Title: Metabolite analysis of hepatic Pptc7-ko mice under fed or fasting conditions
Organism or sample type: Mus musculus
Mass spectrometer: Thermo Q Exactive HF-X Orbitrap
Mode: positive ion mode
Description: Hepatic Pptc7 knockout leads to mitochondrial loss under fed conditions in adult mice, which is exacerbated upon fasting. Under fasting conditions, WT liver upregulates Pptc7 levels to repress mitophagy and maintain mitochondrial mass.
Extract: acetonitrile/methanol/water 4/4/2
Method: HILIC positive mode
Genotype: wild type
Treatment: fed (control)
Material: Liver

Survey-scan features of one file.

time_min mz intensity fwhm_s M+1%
7.86 696.8980 4.8e5 8 93
7.86 675.3871 3.6e5 15 -
7.87 478.2920 1.3e6 3 28
7.87 194.1649 4.5e5 10 -
7.87 677.3628 3.4e5 8 93
7.88 699.3759 6.0e5 7 -
7.88 152.1066 5.3e5 12 -
7.89 703.5734 3.5e6 3 41
7.89 476.2740 1.0e6 4 22
7.89 725.5549 6.8e5 4 46
7.91 203.0148 1.4e6 5 -
7.91 160.1329 1.4e6 4 -
7.91 510.3547 9.9e5 5 24
7.91 366.2617 4.8e5 3 -
7.91 187.9984 3.7e5 8 -
7.91 452.2758 3.5e5 3 -
7.92 194.1206 1.7e6 4 12
7.92 342.2630 1.4e6 3 18
7.92 361.2728 9.9e5 3 28
7.92 72.0449 5.6e5 3 -
7.92 558.2946 5.3e5 4 -
7.92 699.8776 4.1e5 8 67
7.92 624.3229 3.8e5 4 -
7.92 621.3025 3.6e5 3 -
7.92 366.9748 3.5e5 8 -
7.93 185.1645 1.9e6 5 11
7.93 534.2946 1.6e6 3 31
7.93 226.0925 1.5e6 3 -
7.93 600.3252 1.3e6 3 29
7.93 206.1517 7.6e5 3 -
7.93 120.9662 7.1e5 10 -
7.93 721.3891 7.0e5 5 65
7.93 603.2964 5.7e5 4 -
7.93 180.9780 5.3e5 10 -
7.93 90.0554 4.7e5 7 -
7.93 718.9111 4.6e5 12 98
7.93 616.2888 4.1e5 3 -
7.93 281.9514 4.0e5 6 -
7.93 271.9724 3.8e5 7 -
7.94 494.3233 2.2e6 3 31
7.94 202.9689 1.2e6 9 -
7.94 594.3068 9.6e5 3 28
7.94 578.3292 5.8e5 3 49
7.94 516.3050 5.6e5 3 -
7.94 743.4019 4.9e5 6 76
7.94 173.1281 4.7e5 11 -
7.94 228.0214 4.1e5 9 -
7.94 765.4154 3.6e5 3 83
7.94 222.0045 3.9e6 10 9
7.94 262.9810 2.3e6 8 8
7.94 344.9838 1.4e6 6 -
7.94 284.9717 1.1e6 8 -
7.94 249.1804 1.1e6 5 9
7.94 351.0007 8.4e5 8 -
7.94 304.0074 8.0e5 6 -
7.94 241.2030 7.5e5 5 26
7.94 482.3231 6.3e5 3 26
7.94 329.0062 5.2e5 6 -
7.94 481.3994 4.5e5 3 -
7.94 433.0039 4.4e5 7 -
7.96 590.3207 1.8e6 4 37
7.96 247.0035 1.0e6 8 -
7.96 324.1104 3.5e5 5 -
7.96 566.3208 2.4e6 4 31
7.96 165.1053 2.3e6 4 -
7.97 72.0813 3.5e6 5 5
7.97 151.0941 2.0e6 5 -
7.97 151.0915 6.4e5 4 -
7.97 122.0634 5.5e5 4 -
7.97 149.6453 4.1e5 4 -
7.98 148.0789 2.0e6 6 8
7.98 99.0920 1.7e6 5 -
7.98 738.4467 7.4e5 8 85
7.98 229.1907 7.2e5 7 -
7.98 184.0554 6.3e5 4 -
7.98 328.2475 5.9e5 2 -
7.98 708.5108 5.2e5 5 -
7.98 740.9240 4.6e5 11 90
7.99 82.9453 7.3e5 11 -
7.99 386.2892 6.1e5 3 -
7.99 370.2945 4.2e5 11 -
7.99 482.3600 3.8e5 4 -
8.00 80.9483 2.1e6 11 -
8.00 88.0873 1.4e6 4 -
8.00 121.9744 1.2e6 6 -
8.00 96.9221 6.4e5 11 -
8.00 123.9714 5.2e5 4 -
8.00 149.9772 4.4e5 4 -
8.00 214.9421 3.7e5 6 -
8.00 69.0453 3.6e5 10 -
8.01 139.1228 8.7e5 55 -
8.01 361.2728 5.9e5 4 26
8.01 760.4597 4.3e5 10 73
8.02 124.0869 1.9e6 8 6
8.02 198.0102 1.5e6 8 -
8.02 184.0729 9.5e5 5 -
8.02 319.1357 9.0e5 7 18
8.02 147.1126 3.5e5 4 -
8.03 384.2737 5.2e5 4 -
8.05 156.9836 5.1e5 7 -
8.06 713.0656 7.0e5 4 -
8.06 302.2319 6.9e5 3 -
8.06 711.0684 6.8e5 4 -
8.06 715.0625 6.1e5 4 -
8.06 717.0593 3.9e5 4 -
8.06 552.4015 3.8e5 4 28
8.07 300.2163 5.4e5 4 -
8.09 74.0970 2.3e6 12 -
8.09 442.3518 5.5e5 5 -
8.09 200.0071 5.1e5 7 -
8.09 590.3203 3.6e5 5 -
8.10 220.1175 2.5e6 6 -
8.10 118.0863 1.1e6 9 -
8.10 566.3208 9.5e5 4 40
8.10 538.3859 5.4e5 3 -
8.11 202.1434 4.0e6 3 10
8.11 129.1021 3.5e6 7 -
8.11 708.5102 3.1e6 2 48
8.11 305.1602 2.6e6 3 -
8.11 152.0703 1.7e6 4 -
8.11 274.2734 1.5e6 11 18
8.11 101.0712 1.2e6 4 -
8.11 415.2104 9.3e5 9 27
8.11 440.3364 8.7e5 2 -
8.11 460.2686 7.8e5 3 -
8.11 318.2996 7.0e5 8 -
8.11 146.1173 6.5e5 9 -
8.11 384.2737 5.9e5 3 -
8.11 400.3416 5.8e5 11 -
8.11 398.3257 5.6e5 11 34
8.11 426.3570 5.0e5 10 -
8.11 738.4471 4.9e5 5 -
8.11 102.0916 4.9e5 14 -
8.11 782.4731 4.4e5 5 104
8.11 804.4867 4.1e5 6 -
8.11 716.4329 4.0e5 5 78
8.11 150.1119 4.0e5 3 -
8.11 424.3412 3.4e5 10 -
8.12 416.3362 2.2e6 2 29
8.12 414.3206 2.1e6 2 21
8.12 473.2637 1.9e6 8 27
8.12 275.1095 1.2e6 5 -
8.12 230.2475 7.7e5 8 -
8.12 562.3260 5.8e5 3 -
8.12 100.0872 4.6e5 25 -
8.12 310.1996 4.5e5 3 -
8.12 211.0119 4.5e5 5 -
8.12 560.3106 3.8e5 2 -
8.12 302.3047 3.8e5 9 -
8.12 412.3048 3.4e5 3 -
8.13 510.3547 4.3e6 3 24
8.13 558.2946 2.3e6 3 27
8.13 532.3359 1.1e6 3 38
8.13 79.9902 1.0e6 24 -
8.13 284.9718 8.9e5 58 -
8.13 624.3243 8.5e5 3 -
8.13 508.3402 7.2e5 3 32
8.13 618.3069 7.2e5 2 -
8.13 600.2793 6.5e5 2 -
8.13 804.5500 6.0e5 6 40
8.13 540.3044 5.8e5 2 -
8.13 701.4079 5.2e5 8 -
8.13 279.6463 5.2e5 3 -
8.13 242.0993 4.7e5 5 -
8.13 244.9536 3.8e5 11 -
8.13 740.9245 3.5e5 5 -
8.13 530.3205 3.4e5 2 -
8.14 594.3067 1.9e6 3 32
8.14 363.1617 1.7e6 5 15
8.14 685.4344 1.5e6 21 49
8.14 603.2967 1.4e6 3 22
8.14 578.3291 1.4e6 3 40
8.14 576.2798 1.2e6 3 23
8.14 780.5501 1.0e6 29 -
8.14 202.9689 9.9e5 60 -
8.14 616.2883 7.4e5 3 34
8.14 288.1595 7.1e5 3 -
8.14 991.6693 7.0e5 3 -
8.14 398.2407 6.6e5 8 -
8.14 507.3239 6.2e5 3 -
8.14 527.3121 5.3e5 2 -
8.14 386.2894 5.2e5 5 -
8.14 228.0214 5.1e5 7 -
8.14 356.2421 4.8e5 3 -
8.14 437.1917 4.1e5 8 -
8.14 804.9873 3.6e5 6 -
8.14 453.1661 3.4e5 8 -
8.14 388.3049 3.4e5 6 -
8.15 600.3258 2.5e6 4 35
8.15 515.3122 1.1e6 3 -
8.15 478.3290 9.0e5 3 -
8.15 459.2476 7.3e5 3 -
8.15 554.3917 5.4e5 2 -
8.15 682.3258 3.7e5 4 -
8.16 516.3048 1.8e6 3 29
8.16 583.3234 4.1e5 3 -
8.16 225.2069 4.0e5 23 -
8.17 482.3234 2.2e6 3 27
8.17 143.1258 1.9e6 12 -
8.17 130.0974 1.9e6 4 -
8.17 125.1073 9.6e5 15 -
8.17 160.1329 5.1e5 8 -
8.17 504.3053 4.9e5 3 -
8.17 407.1881 4.7e5 9 -
8.17 70.0657 4.0e5 5 -
8.18 217.1543 2.6e6 4 11
8.19 135.0027 4.8e5 15 -
8.20 210.0497 3.6e6 4 10
8.20 482.3597 1.3e6 3 31
8.20 468.3076 1.1e6 3 19
8.20 148.9931 8.0e5 64 -
8.20 103.0545 7.3e5 8 -
8.20 207.1125 6.0e5 8 -
8.20 144.0806 5.9e5 7 -
8.20 118.0652 5.3e5 9 -
8.20 226.0236 3.7e5 5 -
8.20 286.0356 3.7e5 5 -
8.20 504.3415 3.6e5 3 -
8.20 292.0525 3.6e5 5 -
8.20 368.0388 3.4e5 7 -
8.21 107.9670 8.8e5 12 -
8.21 120.9662 6.6e5 62 -
8.21 274.2007 6.5e5 4 -
8.23 192.1591 1.8e6 4 10
8.25 204.1050 2.6e6 7 9
8.25 828.5502 4.4e5 27 -
8.25 250.9409 3.5e5 7 -
8.26 162.0084 4.6e5 10 -
8.26 781.5536 4.0e5 30 -
8.27 74.0970 2.8e6 12 -
8.27 148.0788 1.4e6 5 6
8.27 156.9539 8.1e5 4 -
8.27 197.9804 5.5e5 4 -
8.27 570.2815 5.1e5 4 40
8.27 239.1420 3.9e5 4 -
8.29 124.0869 1.3e6 12 7
8.29 100.1124 5.3e5 7 -
8.29 191.1386 4.1e5 4 -
8.29 451.2142 4.0e5 5 23
8.29 546.2822 3.8e5 5 -
8.30 117.1023 1.3e6 2 -
8.30 526.3133 8.3e5 5 27
8.30 115.0867 7.3e5 12 -
8.30 136.0616 7.1e5 38 -
8.31 112.0871 8.7e5 13 -
8.32 98.0967 7.0e5 11 -
8.32 142.0184 3.9e5 8 -
8.32 512.3340 3.7e5 3 -
8.33 157.1333 3.3e6 8 11
8.33 240.1087 6.1e5 8 -
8.33 85.0765 4.6e5 9 -
8.34 282.1671 7.0e5 4 -
8.34 170.1285 6.1e5 14 -
8.34 495.2404 4.4e5 4 -
8.36 112.1122 1.7e6 5 -
8.36 305.1603 1.1e6 3 15
8.36 166.0895 6.1e5 8 -
8.36 792.5680 4.8e5 7 57
8.36 262.0906 3.8e5 7 -
8.36 73.0766 3.5e5 11 -
8.37 294.1695 1.2e6 4 19
8.37 192.0394 7.5e5 7 -
8.37 255.1185 4.9e5 7 -
8.38 173.1282 1.9e6 6 11
8.38 258.0684 7.4e5 7 -
8.38 166.1071 5.3e5 5 -
8.38 271.0959 4.7e5 4 -
8.38 405.1276 3.9e5 4 -
8.38 329.1416 3.7e5 4 -
8.38 364.1513 3.4e5 4 -
8.39 192.1591 2.1e6 4 13
8.39 293.0778 1.3e6 7 11
8.39 217.0920 1.3e6 7 10
8.39 750.5194 1.1e6 4 52
8.39 277.1005 7.7e5 7 23
8.39 316.2113 7.1e5 4 18
8.39 334.0542 6.6e5 8 -
8.39 340.0713 5.4e5 7 -
8.39 736.5160 4.3e5 3 38
8.40 200.0736 2.0e6 4 9
8.41 116.1071 3.0e6 5 8
8.42 177.1019 2.7e6 3 11
8.42 190.0971 5.6e5 3 -
8.43 748.5415 2.7e6 6 44
8.43 173.0706 9.0e5 3 -
8.43 138.0911 8.3e5 6 9
8.43 159.1126 7.6e5 4 -
8.43 500.2998 6.6e5 6 32
8.43 233.9143 4.2e5 5 -
8.44 199.1563 6.8e5 4 26
8.44 397.3053 6.1e5 4 28
8.45 127.1229 9.7e5 6 -
8.45 162.1486 9.3e5 4 -
8.45 105.0371 7.7e5 4 -
8.46 80.0500 3.6e5 16 -
8.47 659.4037 4.6e5 8 44
8.48 149.0241 4.3e5 9 -
8.49 74.0969 1.3e6 4 -
8.49 162.0084 1.0e6 22 -
8.49 164.0067 4.3e5 25 -
8.50 179.0347 1.7e6 5 -
8.50 434.3118 7.7e5 8 21
8.50 571.1736 6.9e5 5 36
8.50 174.7127 4.9e5 3 -
8.50 173.5874 4.8e5 3 -
8.51 175.1458 1.6e6 5 -
8.51 107.9670 9.9e5 44 -
8.51 128.1069 4.8e5 5 -
8.54 159.0914 1.4e6 5 11
8.54 152.0565 1.1e6 5 -
8.54 284.0983 1.0e6 5 10
8.54 249.0606 8.4e5 5 -
8.54 174.2979 8.1e5 6 -
8.54 265.1766 6.7e5 7 15
8.54 146.0598 5.2e5 5 -
8.54 268.1515 4.6e5 4 -
8.54 306.0803 4.2e5 5 -
8.54 180.1491 3.5e5 22 -
8.55 98.0966 2.0e6 7 -
8.55 194.1383 8.9e5 4 -
8.55 613.2812 8.8e5 4 27
8.55 216.1203 7.4e5 4 -
8.55 462.2663 4.5e5 3 -
8.55 253.2382 3.9e5 8 -
8.56 101.0712 3.4e6 3 4
8.56 168.1492 2.2e6 4 11
8.57 108.0810 1.0e6 4 -
8.58 120.1019 2.0e6 3 -
8.58 139.0976 1.2e6 3 -
8.58 234.1960 1.2e6 4 20
8.58 217.0920 6.5e5 6 -
8.58 277.1003 5.0e5 6 -
8.58 258.0684 4.8e5 7 -
8.58 113.1075 4.7e5 11 -
8.58 192.0394 4.2e5 7 -
8.59 72.0813 1.2e6 7 -
8.59 293.0778 8.9e5 6 -
8.59 334.0542 6.6e5 5 -
8.59 220.1804 5.4e5 36 -
8.59 416.0573 3.4e5 6 -
8.62 199.9987 2.8e6 44 7
8.62 199.0008 2.2e6 43 7
8.65 87.1003 8.4e5 4 -
8.66 659.4038 6.8e5 4 33
8.69 158.1173 8.3e5 7 9
8.69 286.2007 6.5e5 6 14
8.70 571.1738 1.2e6 4 27
8.70 216.1202 8.0e5 5 -
8.70 178.0893 6.8e5 13 9
8.70 264.0903 5.3e5 4 -
8.71 164.0737 8.2e5 4 -
8.71 118.0976 6.1e5 3 -
8.71 194.1383 3.4e5 6 -
8.73 268.9979 4.4e6 60 6
8.73 344.9838 2.4e6 32 -
8.73 555.1967 1.4e6 5 30
8.73 351.0008 7.5e5 59 -
8.73 539.2196 6.8e5 5 25
8.73 281.9515 4.3e5 30 -
8.73 433.0038 4.1e5 40 -
8.73 271.9723 3.8e5 59 -
8.73 577.1797 3.6e5 5 31
8.76 247.0035 2.1e6 35 -
8.76 329.0063 9.8e5 32 -
8.76 202.1182 3.9e5 6 -
8.76 189.9696 3.6e5 59 -
8.77 426.9868 7.1e5 31 -
8.78 116.0820 5.3e5 3 -
8.78 189.1343 4.6e5 4 -
8.80 176.1278 1.2e6 4 8
8.82 177.1231 8.7e5 4 -
8.82 208.0747 5.8e5 49 -
8.82 106.0459 4.1e5 67 -
8.82 147.0220 3.4e5 40 -
8.86 79.9902 7.9e5 27 -
8.86 85.0289 7.1e5 4 -
8.86 173.0807 4.7e5 4 -
8.86 336.1385 4.3e5 4 -
8.86 183.0612 4.0e5 46 -
8.87 133.0317 2.2e6 6 5
8.87 194.0219 1.5e6 6 5
8.87 102.0375 8.1e5 6 -
8.87 104.0531 6.4e5 6 -
8.87 311.0343 3.4e5 6 -
8.88 282.1191 1.2e6 3 10
8.88 130.0862 9.1e5 6 -
8.88 265.1766 5.3e5 15 12
8.89 124.0241 4.5e5 66 -
8.91 281.0539 4.3e5 13 -
8.92 539.2196 1.0e6 5 24
8.97 278.9549 4.3e5 33 -
8.97 140.0704 3.4e5 5 -
8.99 502.9728 4.5e5 30 17
9.00 128.9534 4.5e5 26 -
9.01 124.0869 8.6e5 7 -
9.01 180.0441 4.3e5 41 -
9.03 139.0177 1.2e6 63 -
9.03 339.0169 1.1e6 32 -
9.03 185.0210 8.4e5 58 9
9.03 199.0386 5.0e5 45 -
